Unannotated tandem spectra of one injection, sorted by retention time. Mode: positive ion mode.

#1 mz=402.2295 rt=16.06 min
<peaks>
101.0692  87
120.0801  318
133.0602  180
136.0780  141
143.1205  104
159.0787  107
170.0549  93
173.1285  999
174.1340  191
185.0985  107
185.1651  166
187.1442  93
201.1228  495
202.1276  118
203.1040  93
203.1392  265
211.1386  98
213.1585  158
215.1383  138
233.1172  203
250.1217  115
254.1129  107
254.1601  93
277.1129  90
350.1666  93
355.0069  98
373.1884  87
384.2079  197
</peaks>

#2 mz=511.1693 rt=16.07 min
<peaks>
113.0726  110
118.0901  127
120.0797  699
121.0823  228
129.1004  179
136.0750  130
157.0608  127
158.0643  136
166.0849  999
167.0922  144
171.1143  124
175.0701  248
197.1297  245
201.0813  101
201.1236  107
203.0651  390
215.1421  115
231.1117  150
249.1247  121
267.1268  130
276.1294  150
277.1187  566
280.1461  113
294.1404  113
295.1571  107
324.1123  104
432.1370  115
457.1659  101
</peaks>

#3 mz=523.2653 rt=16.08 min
<peaks>
120.0794  667
129.1013  999
130.0644  570
157.0570  285
159.0909  539
160.0933  254
166.0849  293
175.0687  258
187.1077  203
189.0844  336
200.1351  180
201.1221  152
203.0651  476
205.1038  164
215.1400  215
216.1327  148
219.0796  156
247.1377  273
258.1252  203
261.0890  176
272.1609  183
276.1553  312
293.1153  219
298.1153  156
367.2209  176
371.1172  164
404.1498  152
407.1941  250
</peaks>

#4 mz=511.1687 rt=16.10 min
<peaks>
101.0700  155
110.0726  137
120.0805  759
129.0660  131
132.1007  118
136.0729  225
157.0607  176
166.0864  999
167.0909  118
168.0927  188
175.0718  331
197.1287  158
199.1756  109
203.0647  425
215.1415  219
216.1459  109
228.1298  137
229.1566  121
231.1138  125
243.1341  128
260.1046  112
277.1168  352
279.1230  161
312.1922  112
315.1150  118
358.1958  152
428.1497  118
483.1342  115
</peaks>

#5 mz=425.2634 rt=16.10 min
<peaks>
101.0687  240
120.0844  128
129.1011  775
130.0994  96
132.1002  249
136.0764  134
141.1040  149
145.0977  735
146.0977  118
157.0968  159
157.1322  180
159.0940  103
173.0917  582
174.0990  121
185.0898  184
185.1290  171
185.1656  146
186.1283  115
213.1642  112
215.1376  999
226.1574  96
231.1165  115
247.1054  100
260.1964  118
265.1177  103
286.1385  159
370.2800  112
393.7209  131
</peaks>

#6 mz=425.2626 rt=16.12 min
<peaks>
101.0727  222
120.0807  340
126.0616  133
129.1031  760
133.0833  129
136.0783  154
141.1011  142
145.0968  999
157.1330  437
159.0764  202
166.0907  154
173.0933  510
173.1246  170
185.0915  129
185.1299  404
185.1641  182
187.1439  154
201.1197  129
215.1373  837
230.1594  142
240.1296  133
249.1237  125
260.1891  243
265.1183  174
268.1316  150
277.1114  166
304.1597  129
393.7287  154
</peaks>

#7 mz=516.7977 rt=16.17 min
<peaks>
55.9202  125
111.0962  121
120.0804  173
122.0252  161
129.0996  185
136.0756  185
145.0973  516
157.1317  121
166.0858  165
167.0834  201
173.0916  999
185.1278  238
187.1429  161
188.0682  169
191.1179  173
203.1039  314
217.1383  197
229.1562  169
231.1681  177
256.1327  173
286.1756  689
287.1816  129
338.6888  205
350.1714  214
357.2128  161
358.2096  121
472.3016  153
515.2612  411
</peaks>

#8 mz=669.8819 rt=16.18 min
<peaks>
121.0848  91
132.1014  69
172.0728  110
173.1316  75
181.1345  88
201.1309  75
217.1352  69
227.1862  69
229.1144  69
229.1537  999
230.1174  173
230.1550  160
231.1167  97
244.1419  72
247.1369  122
299.1772  72
314.1541  75
329.7060  97
343.1930  157
359.2301  113
394.1654  72
400.2208  138
459.7181  85
514.2567  135
515.2603  104
542.2953  72
555.8050  85
628.3509  79
</peaks>

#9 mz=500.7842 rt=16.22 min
<peaks>
101.0692  88
120.0800  136
159.0918  456
160.0934  95
173.1276  999
174.1284  251
185.0930  90
187.1070  176
201.0842  189
201.1228  480
215.1392  808
216.1418  132
217.1565  187
243.1329  282
246.1516  92
258.1448  106
270.1461  189
284.2007  121
288.1558  101
304.1863  218
315.1780  86
316.1840  95
332.1797  88
341.2228  86
369.2122  189
383.2716  112
413.2379  176
487.2671  114
</peaks>

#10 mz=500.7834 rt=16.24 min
<peaks>
102.0568  114
110.0699  131
129.1007  90
133.0641  92
136.0771  148
159.0902  353
173.1278  999
175.1323  97
187.1097  189
201.1203  358
202.1279  145
208.1109  87
215.1396  798
216.1408  109
219.0954  184
225.0970  90
243.1309  208
284.1660  123
284.1954  90
288.1567  264
298.1654  97
304.1823  133
341.2146  126
369.2134  152
413.2495  111
429.2205  90
448.2087  111
486.2512  242
</peaks>

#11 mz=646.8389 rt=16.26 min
<peaks>
104.0523  159
120.0813  66
132.0967  66
136.0773  72
158.1009  254
187.1171  99
201.1243  66
203.1207  999
204.1206  64
205.1077  72
215.1386  83
221.1135  85
227.1769  72
231.1144  538
232.1190  60
236.1520  72
243.1374  75
276.1391  62
288.1347  163
289.1397  72
304.1391  67
391.1822  64
405.2147  60
443.2591  70
527.2703  87
587.2426  62
604.2594  60
643.4561  62
</peaks>

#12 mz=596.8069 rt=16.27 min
<peaks>
103.9456  79
118.0888  140
120.0821  134
133.1178  70
147.0748  213
157.1317  114
159.0937  181
166.0845  102
175.0715  114
183.1488  166
185.1638  123
188.0702  999
189.0718  242
199.1803  102
205.0972  736
205.2413  70
206.1005  93
207.1038  120
211.1461  117
227.1781  70
228.1821  102
327.6909  73
346.1732  76
368.1674  76
455.1958  76
480.7513  76
496.8074  79
539.0728  79
</peaks>

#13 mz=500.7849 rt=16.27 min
<peaks>
110.0698  131
120.0800  168
131.0802  165
132.0977  108
136.0690  140
159.0895  470
160.0770  111
166.0894  114
173.1271  999
174.1290  154
187.1047  285
201.1219  464
215.1380  586
216.1428  211
217.1512  128
229.1519  140
241.0776  122
243.1336  182
249.1218  128
263.1399  111
270.1390  162
280.1662  111
304.1882  111
369.2167  225
373.2845  117
387.1944  199
400.2155  122
486.2605  341
</peaks>

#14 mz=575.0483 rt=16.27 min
<peaks>
101.0712  99
120.0800  224
129.1016  165
132.0847  91
132.1008  114
159.0928  230
183.1494  272
187.1086  145
188.0702  786
189.0753  176
199.0708  105
203.1325  105
205.0951  999
206.1015  159
207.1135  389
213.1226  105
215.1346  156
226.0827  94
227.1721  116
229.1553  199
230.0750  94
230.1648  105
235.1105  145
276.0450  108
276.1366  99
283.1324  159
318.1838  108
441.2406  97
</peaks>

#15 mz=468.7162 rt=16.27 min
<peaks>
102.0550  139
110.0738  162
129.1018  812
130.0653  220
130.1059  220
132.0807  197
132.1009  346
158.0640  139
159.0917  999
160.0963  226
170.0586  592
182.0803  184
190.0695  369
191.0708  158
240.1321  217
258.1469  213
260.1971  462
302.1097  200
305.0979  175
333.0896  249
362.1097  171
371.2235  149
389.2338  236
400.1112  142
417.1378  152
460.1954  152
461.1982  142
466.2373  158
</peaks>

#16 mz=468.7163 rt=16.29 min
<peaks>
104.0508  86
117.0584  106
120.0800  143
129.1017  500
130.0654  298
130.1060  96
131.0708  94
132.0806  407
132.1000  192
158.0537  88
159.0909  999
160.0954  139
170.0595  392
190.0683  310
192.0603  84
201.1213  123
202.0865  114
240.1358  276
243.1365  94
258.1433  104
260.1990  249
261.0846  145
285.0857  280
302.1138  127
333.0905  114
389.2431  92
460.1962  96
460.6917  161
</peaks>

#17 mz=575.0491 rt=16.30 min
<peaks>
101.0713  135
129.1006  139
136.0802  119
146.0570  147
159.0948  171
160.0763  100
168.0902  96
183.1476  302
187.1452  139
188.0702  999
189.0763  223
201.1239  131
203.1090  151
205.0958  836
207.1122  514
208.1218  96
211.1402  115
212.0965  127
215.1370  139
225.0963  96
229.1183  103
229.1519  255
235.1058  135
245.0748  151
265.1258  139
312.1872  100
550.2737  100
572.3405  127
</peaks>

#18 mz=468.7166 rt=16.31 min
<peaks>
103.0577  92
118.0651  103
120.0795  174
129.1009  506
130.0638  253
132.0802  185
132.1022  180
136.0745  97
157.1116  88
159.0917  999
160.0930  112
170.0587  368
171.0615  95
187.1389  88
190.0692  368
191.0745  189
202.0850  97
229.1535  101
240.1339  158
247.0708  99
260.1976  251
299.1943  97
305.0921  90
333.0852  108
371.2240  117
389.2467  136
400.1203  99
423.2282  97
</peaks>

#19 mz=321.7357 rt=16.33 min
<peaks>
82.0501  27
95.0146  23
110.0725  39
129.1016  340
130.0858  298
131.0863  56
143.1179  999
144.1198  94
147.1123  588
148.1154  52
149.1109  24
171.1120  110
185.1638  176
186.1691  36
188.0718  49
199.1806  450
200.1826  77
213.1582  71
227.1734  271
228.1729  109
229.1539  42
239.1834  24
243.0793  26
245.1460  22
246.1802  539
247.1832  56
270.1049  29
307.2466  23
</peaks>

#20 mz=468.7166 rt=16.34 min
<peaks>
102.0550  142
116.0742  175
120.0813  544
121.0840  134
129.1014  432
132.0818  272
132.1033  134
136.0780  157
143.0760  138
147.0413  145
159.0906  999
160.0881  183
166.0862  287
170.0605  313
190.0701  593
229.1544  138
231.1144  134
240.0966  149
240.1303  265
257.0911  149
259.1015  153
260.1960  302
277.1207  194
285.0872  310
354.1733  183
389.2419  179
400.1033  145
460.2011  157
</peaks>

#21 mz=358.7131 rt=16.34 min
<peaks>
110.0749  80
113.0726  110
116.0707  60
117.0669  47
120.0797  102
127.0867  77
129.1029  51
138.0649  64
165.0572  73
173.1277  999
174.1302  84
183.1107  49
185.1018  142
185.1661  58
201.1227  186
210.1204  86
217.1387  53
229.1204  62
231.1165  64
237.1354  212
238.1328  73
244.7280  49
254.1589  352
255.1599  57
256.1642  69
259.1526  73
263.1407  99
356.2122  55
</peaks>

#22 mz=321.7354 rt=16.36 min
<peaks>
110.0712  37
111.0751  28
120.0831  34
129.1015  270
130.0862  407
131.0887  50
141.0712  27
143.1171  999
144.0981  31
144.1207  60
147.1129  550
148.1172  109
156.0768  25
171.1118  116
173.1252  25
177.0635  25
179.0186  25
185.1655  204
186.1659  46
199.1798  582
200.1855  53
211.1476  55
213.1602  90
227.1742  334
228.1729  38
229.1574  58
246.1812  435
247.1824  90
</peaks>

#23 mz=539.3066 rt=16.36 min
<peaks>
116.0684  318
120.0813  426
129.1013  271
132.1015  999
133.1051  147
143.0802  170
166.0863  132
171.0778  186
173.1263  143
189.0872  151
197.1271  201
197.1620  135
214.1207  135
216.1022  135
217.0807  147
226.0841  155
244.0916  267
245.1873  805
246.1857  263
247.1179  151
247.1869  135
267.1211  194
279.1340  178
307.1791  240
342.1960  244
441.3022  221
467.2611  139
493.2123  170
</peaks>

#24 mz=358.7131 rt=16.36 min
<peaks>
74.9289  42
113.0699  61
116.0688  112
120.0801  56
128.1051  75
132.1035  90
136.0767  44
144.1291  47
167.0970  47
173.1282  999
174.1334  92
185.1050  66
187.1068  56
195.1133  59
201.1238  64
212.1487  64
215.1365  42
229.1500  61
237.1338  166
238.1358  92
247.1328  46
254.1608  314
259.1570  122
263.1363  122
298.7197  44
314.2171  42
324.1445  44
332.1664  54
</peaks>

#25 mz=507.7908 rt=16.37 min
<peaks>
129.1017  119
130.0663  123
132.0999  126
136.0722  163
159.0913  208
173.1283  579
182.0780  111
185.1643  119
187.1165  111
201.1240  479
203.1036  167
208.1222  104
215.1397  999
216.0963  200
216.1409  208
229.1183  193
229.1548  193
243.1370  115
244.0982  189
244.1778  108
265.1594  160
302.1712  137
315.1758  123
357.2145  108
407.7343  152
442.2372  141
486.2505  149
500.2595  145
</peaks>

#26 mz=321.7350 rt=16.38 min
<peaks>
114.0556  47
129.1015  315
130.0856  265
131.0921  80
138.0649  57
143.1177  999
144.1197  138
145.1177  51
147.1124  620
148.1188  95
171.1127  233
183.1009  49
185.1660  193
195.8271  51
199.1794  517
200.1863  112
213.1581  51
227.1758  390
228.1728  123
246.1809  485
247.1839  163
254.1595  51
261.0206  51
281.0646  51
286.1444  49
291.1095  51
300.1027  49
308.1498  55
</peaks>

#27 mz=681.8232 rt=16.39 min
<peaks>
116.0688  88
118.0866  85
128.9305  88
132.1020  774
143.1168  170
159.0797  140
166.0850  96
171.1148  173
186.1227  88
189.1241  999
192.0864  100
215.1398  114
229.1519  92
236.1091  96
269.1908  88
272.1557  103
273.1555  103
283.1606  92
290.1709  464
291.1738  111
310.1703  100
319.1456  92
378.1592  88
392.6980  92
434.2190  118
535.2112  88
557.7725  92
678.3102  96
</peaks>

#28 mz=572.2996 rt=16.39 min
<peaks>
102.0527  33
110.0717  48
116.0694  28
120.0783  36
128.0854  29
129.1019  33
132.1039  45
136.0739  48
166.0856  28
167.0823  33
197.1341  29
199.0697  60
207.1139  54
217.0815  28
226.0756  32
227.0707  64
228.1369  28
229.1538  999
230.1591  133
231.1622  45
245.0780  350
252.1358  31
258.1051  50
298.1400  32
299.1376  32
328.2241  63
341.1790  31
343.1576  35
</peaks>

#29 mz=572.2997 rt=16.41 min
<peaks>
110.0675  29
120.0806  62
129.1017  29
136.0732  27
146.0641  25
159.0872  28
181.0630  27
183.1480  41
187.1052  37
187.1457  29
188.0701  55
189.0856  30
197.0914  26
201.1214  42
207.1102  27
211.1476  27
217.0807  53
225.0945  25
226.1149  25
227.0678  51
229.1544  999
230.1568  145
240.0963  39
245.0776  245
258.1106  26
298.1383  38
328.2245  60
341.1570  34
</peaks>

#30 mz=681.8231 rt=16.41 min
<peaks>
115.0877  86
118.0888  190
131.0836  119
132.1016  676
143.1176  144
159.0755  503
186.1277  176
189.1239  999
190.1270  187
202.0776  151
203.0992  140
215.1381  183
217.1028  93
229.1501  90
230.1503  83
272.1662  97
290.1711  377
291.1735  119
299.1597  90
364.6992  86
409.1962  90
461.2108  90
463.1770  86
464.8215  97
489.5926  90
491.7065  86
513.2441  101
586.2744  104
</peaks>

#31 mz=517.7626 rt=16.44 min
<peaks>
120.0812  230
129.1007  177
132.0999  115
147.0740  142
157.0595  169
159.0900  238
173.1253  131
182.0774  161
183.1458  273
188.0705  999
203.0697  142
205.0973  515
206.0977  234
211.1425  188
212.0988  150
215.1352  127
230.1604  150
237.1163  150
246.1374  131
263.1403  207
273.1227  138
318.1813  254
329.1517  292
386.1617  158
415.2312  154
451.2803  173
492.2091  196
509.2415  227
</peaks>

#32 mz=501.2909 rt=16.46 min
<peaks>
110.0706  257
120.0788  163
129.1003  183
132.1019  999
133.1064  146
136.0745  91
159.0919  142
166.0539  108
197.1270  311
215.1384  105
217.0802  135
227.1021  95
227.1531  91
240.1333  119
241.0779  125
243.1325  210
245.1860  102
248.1675  91
251.1109  95
258.1049  176
271.1389  91
325.1885  108
329.1824  132
331.1717  129
345.1788  98
374.1414  112
381.2225  102
400.1956  112
</peaks>

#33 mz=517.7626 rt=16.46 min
<peaks>
115.0899  126
120.0812  290
129.1022  265
132.1029  208
136.0740  126
145.0950  142
157.0618  359
157.1349  142
159.0914  350
171.1132  132
175.0701  507
183.1486  202
188.0709  999
201.1242  135
203.0677  290
205.0968  567
206.1014  189
211.1461  268
229.1540  148
237.1174  189
260.0847  318
279.1375  151
311.1390  284
327.1648  126
336.6515  135
345.1700  161
358.1730  192
492.2276  167
</peaks>

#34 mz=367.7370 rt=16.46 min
<peaks>
110.0709  233
120.0816  199
129.1028  165
132.1024  233
138.0836  89
154.0862  93
157.1338  999
162.1025  127
166.0608  343
181.1065  192
183.1548  93
185.1277  254
207.1218  398
209.1028  261
231.1316  124
235.1179  913
236.1225  223
237.0991  141
253.1312  96
288.1422  158
294.2125  120
304.1733  120
306.1542  312
307.1506  168
346.1362  93
350.1770  175
351.1932  93
359.2222  93
</peaks>

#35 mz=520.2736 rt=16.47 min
<peaks>
104.0510  149
120.0806  631
129.1020  454
131.0803  198
146.0620  201
147.0767  146
157.0594  774
175.0708  732
181.1061  146
183.1499  284
187.1459  153
188.0684  794
203.0667  999
205.0951  597
209.1012  166
211.1430  239
233.1680  201
235.1170  208
237.1257  281
243.1429  149
258.1085  191
288.1324  194
311.1457  257
345.1676  225
359.1691  184
360.1094  149
415.2298  278
484.2083  184
</peaks>

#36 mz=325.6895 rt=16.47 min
<peaks>
95.0611  76
101.0732  89
110.0744  86
113.0451  79
113.0712  306
114.0535  116
115.0868  79
120.0800  999
121.0867  110
131.0805  76
166.0834  364
167.0888  116
168.0257  79
170.0419  147
170.0882  92
198.1022  82
209.1316  104
226.1555  535
227.1552  98
228.1554  86
238.1665  82
243.1819  131
254.1494  199
255.1574  79
274.1653  86
292.1382  86
310.1828  199
311.1706  150
</peaks>

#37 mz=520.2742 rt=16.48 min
<peaks>
102.0522  132
115.0497  194
120.0810  733
129.1014  296
131.0811  180
143.1182  150
157.0612  502
159.0914  155
175.0703  999
188.0702  859
189.0741  147
201.1295  147
203.0661  894
205.0971  691
206.1004  254
209.1022  170
211.1393  141
229.1551  176
237.1244  281
249.1212  174
260.0893  398
280.1341  138
287.1747  129
288.1286  129
322.1825  153
327.1682  188
345.1851  159
351.2087  236
</peaks>

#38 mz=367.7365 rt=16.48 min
<peaks>
110.0724  143
120.0565  95
120.0795  153
129.1031  88
129.1496  82
132.1006  126
135.1163  82
149.9997  82
157.1324  999
159.0901  126
162.1006  82
166.0614  143
166.0878  150
185.1285  143
187.1450  78
209.1035  214
213.0500  85
235.1189  788
237.1001  92
252.1358  82
260.1902  119
278.1532  102
304.1809  119
306.1562  421
310.0479  92
348.2063  82
350.1875  122
351.1868  119
</peaks>

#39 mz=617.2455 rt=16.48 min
<peaks>
101.0732  89
120.0807  645
136.0724  201
166.0848  999
167.0881  102
175.0849  96
185.1643  361
186.1631  118
187.1091  140
187.1428  121
203.1002  118
213.1595  641
216.1034  128
228.1325  112
234.0941  83
237.1423  89
294.1412  207
307.2152  83
343.1747  86
365.1331  115
386.2047  89
406.1909  112
469.1652  124
486.2200  121
492.2313  109
499.2875  99
506.1210  89
610.3063  89
</peaks>

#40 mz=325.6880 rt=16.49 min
<peaks>
103.0563  87
113.0714  280
114.0549  102
115.0841  298
120.0806  999
121.0827  138
125.0737  87
129.1033  229
144.0647  91
147.0992  84
157.1093  98
166.0863  272
167.0915  149
172.1066  113
173.1096  84
184.1193  102
201.0841  84
216.1196  102
226.1553  618
227.1543  189
236.1398  142
243.1792  178
254.1481  247
267.0933  87
284.1719  105
310.1869  134
311.1712  124
314.1855  87
</peaks>

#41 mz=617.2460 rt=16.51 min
<peaks>
103.0584  121
120.0797  488
123.0264  117
136.0771  132
166.0850  999
185.1665  753
191.1215  102
203.1045  148
213.1582  730
214.1635  117
215.1347  117
216.0988  212
229.1290  102
229.1531  185
242.1410  102
255.1693  166
276.1374  121
277.1165  299
294.1470  189
300.1971  235
306.1568  178
331.1260  151
390.2121  151
415.2242  110
421.6793  114
487.2113  136
501.2308  106
596.3885  110
</peaks>

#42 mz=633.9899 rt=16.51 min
<peaks>
101.0712  120
132.0853  82
132.1028  98
158.1052  88
159.0915  180
183.1482  113
185.0512  82
187.0930  104
188.0720  558
189.0734  183
205.0971  999
206.0973  145
215.1446  117
228.1370  82
229.1556  132
230.1069  91
263.1377  151
272.1563  95
332.6980  85
350.1682  240
351.1727  120
357.1753  88
358.1830  85
415.2356  227
416.2263  88
449.2356  161
515.2099  107
632.2672  91
</peaks>

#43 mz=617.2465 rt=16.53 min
<peaks>
101.0692  160
120.0796  703
129.1017  115
166.0844  999
167.0888  219
182.0799  132
185.1645  849
187.1086  174
188.0710  115
205.0920  129
213.1586  672
214.1647  94
215.1401  97
228.1351  136
231.1088  94
277.1190  198
294.1400  104
300.1915  97
316.1444  129
365.1284  97
385.2385  97
424.2032  94
430.1961  153
432.1419  129
435.2015  115
485.7187  191
492.2137  146
551.2300  108
</peaks>

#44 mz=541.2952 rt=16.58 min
<peaks>
110.0717  150
118.0865  170
120.0815  413
129.1018  154
132.1002  251
136.0724  201
141.1030  216
156.0760  139
159.0929  147
169.0974  185
173.1279  212
185.0945  166
189.1219  123
197.1285  131
223.1592  374
227.0722  120
229.1552  174
231.1740  143
233.1650  131
251.1511  224
267.1325  143
277.1270  147
286.1760  999
287.1788  239
295.1655  185
304.1677  120
482.2562  131
528.2460  177
</peaks>

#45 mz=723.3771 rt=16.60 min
<peaks>
120.0805  75
144.1125  75
167.0274  75
185.1650  943
186.1603  112
200.1830  78
201.1312  103
213.1595  999
214.1594  397
227.1066  72
229.1683  78
243.1402  119
245.1763  72
272.1697  321
273.1704  122
280.1296  81
300.1966  209
315.1591  122
329.1465  81
339.2063  112
360.1462  84
369.2109  125
371.1570  103
460.2383  203
480.2154  100
573.2603  100
616.3333  109
719.8638  84
</peaks>

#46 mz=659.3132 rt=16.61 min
<peaks>
120.0796  143
126.0518  80
129.1029  104
136.0751  562
157.0603  182
174.0837  170
185.1282  100
185.1707  84
201.1286  159
202.0817  999
203.0821  137
215.1385  180
229.1522  92
249.1602  131
250.1602  118
274.1161  78
277.1528  188
295.1635  231
320.1248  165
327.1298  82
337.1504  200
338.1547  92
348.1202  90
365.1444  985
366.1511  127
367.1524  94
391.2002  106
478.2311  94
</peaks>

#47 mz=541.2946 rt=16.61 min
<peaks>
118.0825  223
120.0803  145
129.1010  145
136.0730  113
156.0769  124
159.0948  138
166.0856  138
169.0977  202
177.1007  135
177.1192  113
187.1463  156
205.0967  135
215.1379  181
233.1137  181
242.1510  103
245.0760  163
251.1547  163
267.1319  184
286.1759  999
287.1776  181
295.1618  110
301.1116  213
304.1607  213
348.1886  159
383.7006  113
387.2217  113
389.6957  152
398.7022  120
</peaks>

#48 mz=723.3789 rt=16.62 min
<peaks>
157.1733  37
159.0717  42
172.0754  43
185.1659  695
186.1640  66
187.1664  67
213.1604  999
214.1619  300
215.1380  48
216.1051  37
229.1592  40
231.1741  40
243.1426  37
272.1765  85
274.1043  54
300.1915  151
301.1986  94
340.2544  39
414.2323  43
415.2441  55
416.2202  43
451.4811  42
460.2450  106
472.2023  70
481.2223  39
515.2861  82
515.3399  51
598.3311  45
</peaks>

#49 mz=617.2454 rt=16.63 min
<peaks>
101.0679  124
120.0811  284
136.0731  152
166.0853  809
175.0709  117
185.1656  715
186.1677  222
187.1074  999
188.1109  132
201.1224  187
213.1594  490
214.1645  140
217.0824  136
277.1221  128
288.1551  276
294.1435  163
314.2115  140
316.1481  136
341.2270  128
348.1153  155
402.2387  128
427.2823  136
428.2888  198
430.1927  225
472.2606  120
529.2855  179
529.3175  148
559.7341  128
</peaks>

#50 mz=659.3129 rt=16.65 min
<peaks>
47.9332  77
129.1010  97
136.0766  361
167.0843  77
182.0832  83
185.0599  83
202.0818  999
203.0853  116
204.0870  68
212.1060  73
215.1381  145
243.1367  81
249.1557  282
250.1152  73
250.1618  66
259.0897  73
277.1537  135
295.1644  93
320.1212  116
330.1257  102
337.1478  81
347.1418  66
348.1182  112
365.1462  945
366.1491  218
433.2073  118
461.1989  72
478.2179  72
</peaks>

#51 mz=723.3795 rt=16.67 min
<peaks>
166.0851  62
171.1116  55
182.9825  64
185.1648  859
186.1650  117
201.1192  84
213.1180  55
213.1595  999
214.1638  82
215.1395  62
282.1763  58
300.1917  250
301.1960  62
303.1306  53
339.2024  53
340.1771  55
357.2067  80
400.1875  60
414.2328  73
416.2343  69
427.2621  60
461.2193  55
489.2451  62
497.2827  60
515.2678  58
573.2446  58
646.3133  55
674.4012  55
</peaks>

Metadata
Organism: Homo sapiens
Instrument: maXis
Sample: material: sputum; method: maXis instrument, HPLC; clinical group: cystic fibrosis
Dataset: CF sputum HPLC CF v non-CF maxis
